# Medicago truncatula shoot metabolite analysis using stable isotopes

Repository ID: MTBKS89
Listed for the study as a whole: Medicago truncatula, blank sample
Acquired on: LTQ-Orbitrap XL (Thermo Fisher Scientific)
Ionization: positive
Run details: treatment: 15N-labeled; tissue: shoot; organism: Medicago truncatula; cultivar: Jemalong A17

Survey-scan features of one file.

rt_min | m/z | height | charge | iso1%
37.27 | 1193.507 | 1.3e5 | 1 | 77
37.31 | 694.402 | 2.3e5 | 1 | 34
37.31 | 677.376 | 1.4e5 | 1 | 36
37.31 | 699.358 | 1.3e5 | 1 | 34
37.35 | 1115.565 | 5.9e5 | 1 | 59
37.35 | 313.071 | 1.3e5 | 1 | 18
37.35 | 353.269 | 1.2e5 | - | -
37.49 | 387.181 | 2.0e5 | 1 | 26
37.49 | 432.239 | 1.6e5 | 1 | 22
37.71 | 102.034 | 3.2e5 | - | -
37.78 | 945.484 | 2.2e5 | 1 | 50
37.78 | 102.611 | 1.4e5 | - | -
37.78 | 501.741 | 1.2e5 | 2 | 50
37.81 | 599.411 | 3.5e5 | 1 | 39
37.91 | 365.319 | 2.1e5 | 1 | 25
37.98 | 102.034 | 2.9e5 | - | -
37.98 | 476.278 | 1.7e5 | - | -
38.02 | 477.275 | 5.8e5 | 1 | 24
38.02 | 330.337 | 1.6e5 | 1 | 25
38.09 | 135.055 | 2.6e5 | - | -
38.57 | 281.296 | 1.5e5 | - | -
38.67 | 477.275 | 2.3e5 | 1 | 25
39.04 | 572.329 | 4.0e5 | 1 | 26
39.04 | 577.284 | 1.3e5 | 1 | 27
39.14 | 1059.576 | 3.6e5 | 1 | 58
39.24 | 522.357 | 1.1e5 | - | -
39.24 | 409.384 | 1.1e5 | 1 | 36
39.28 | 523.354 | 1.3e5 | 1 | 28
39.48 | 257.191 | 2.7e5 | 1 | 22
39.51 | 199.181 | 2.2e5 | 1 | 13
39.51 | 215.158 | 2.0e5 | 1 | 11
39.51 | 231.153 | 1.3e5 | - | -
39.63 | 275.201 | 3.9e5 | 1 | 22
39.66 | 662.441 | 1.5e5 | - | -
39.70 | 663.437 | 4.0e5 | 1 | 33
40.37 | 599.411 | 7.4e5 | 1 | 47
40.40 | 343.267 | 2.9e5 | 1 | 21
40.43 | 519.322 | 6.9e5 | 1 | 28
40.43 | 518.325 | 5.8e5 | - | -
40.43 | 288.254 | 1.3e5 | - | -
40.53 | 478.294 | 2.3e5 | - | -
40.62 | 591.388 | 3.6e5 | 1 | 33
40.62 | 590.391 | 1.6e5 | 1 | 13
40.96 | 497.312 | 7.3e5 | 1 | 29
40.96 | 532.349 | 5.5e5 | 1 | 31
40.96 | 537.305 | 3.4e5 | 1 | 26
40.96 | 353.269 | 2.6e5 | 1 | 22
40.96 | 277.138 | 1.5e5 | 2 | 27
41.26 | 314.342 | 3.3e5 | 1 | 20
41.29 | 479.291 | 4.9e5 | 1 | 23
41.29 | 478.294 | 1.5e5 | - | -
41.35 | 519.323 | 4.9e5 | 1 | 28
41.35 | 518.326 | 4.1e5 | - | -
41.35 | 440.411 | 4.0e5 | 1 | 29
41.35 | 103.050 | 1.3e5 | - | -
41.38 | 278.248 | 1.5e5 | 1 | 19
41.53 | 398.763 | 2.0e5 | - | -
41.53 | 369.385 | 2.0e5 | 1 | 27
41.56 | 326.379 | 4.9e5 | 1 | 25
41.56 | 532.349 | 2.7e5 | 1 | 29
41.56 | 353.269 | 2.4e5 | 1 | 21
41.56 | 537.305 | 1.9e5 | 1 | 27
41.87 | 411.264 | 1.2e5 | - | -
41.93 | 170.097 | 6.9e5 | 1 | 14
41.98 | 181.123 | 3.7e5 | 1 | 14
42.01 | 176.084 | 1.4e5 | - | -
42.16 | 381.244 | 1.6e5 | 1 | 17
42.22 | 341.251 | 2.7e5 | 1 | 18
42.28 | 540.427 | 1.6e5 | 1 | 36
42.63 | 852.562 | 1.3e5 | - | -
43.01 | 281.157 | 1.7e5 | 1 | 18
43.04 | 410.763 | 2.1e5 | - | -
43.13 | 400.379 | 1.2e5 | 1 | 26
43.16 | 343.227 | 1.5e5 | 1 | 23
43.24 | 773.474 | 2.4e5 | 1 | 42
43.33 | 813.465 | 1.3e5 | 1 | 42
43.33 | 848.502 | 1.3e5 | 1 | 40
43.42 | 836.539 | 1.6e5 | - | -
43.51 | 343.227 | 1.5e5 | 1 | 22
43.51 | 301.217 | 1.2e5 | 1 | 18
43.56 | 293.212 | 1.7e5 | 1 | 18
43.74 | 848.502 | 1.2e5 | 1 | 44
43.91 | 835.535 | 3.6e5 | - | -
43.91 | 454.294 | 3.1e5 | - | -
43.91 | 575.505 | 2.4e5 | - | -
43.91 | 609.390 | 1.3e5 | 1 | 36
44.02 | 280.264 | 1.3e5 | - | -
44.14 | 200.201 | 3.3e5 | 1 | 13
44.25 | 468.442 | 5.2e5 | 1 | 31
44.37 | 521.338 | 6.6e5 | 1 | 29
44.37 | 520.341 | 4.6e5 | - | -
44.51 | 969.544 | 1.2e5 | 1 | 58
44.57 | 780.553 | 1.5e5 | - | -
44.59 | 723.519 | 1.7e5 | 1 | 46
44.65 | 804.553 | 1.7e5 | - | -
44.68 | 766.561 | 1.6e5 | - | -
44.74 | 391.264 | 1.3e5 | 1 | 21
44.77 | 661.422 | 3.4e5 | 1 | 35
44.77 | 749.535 | 2.5e5 | 1 | 47
44.77 | 660.425 | 1.2e5 | - | -
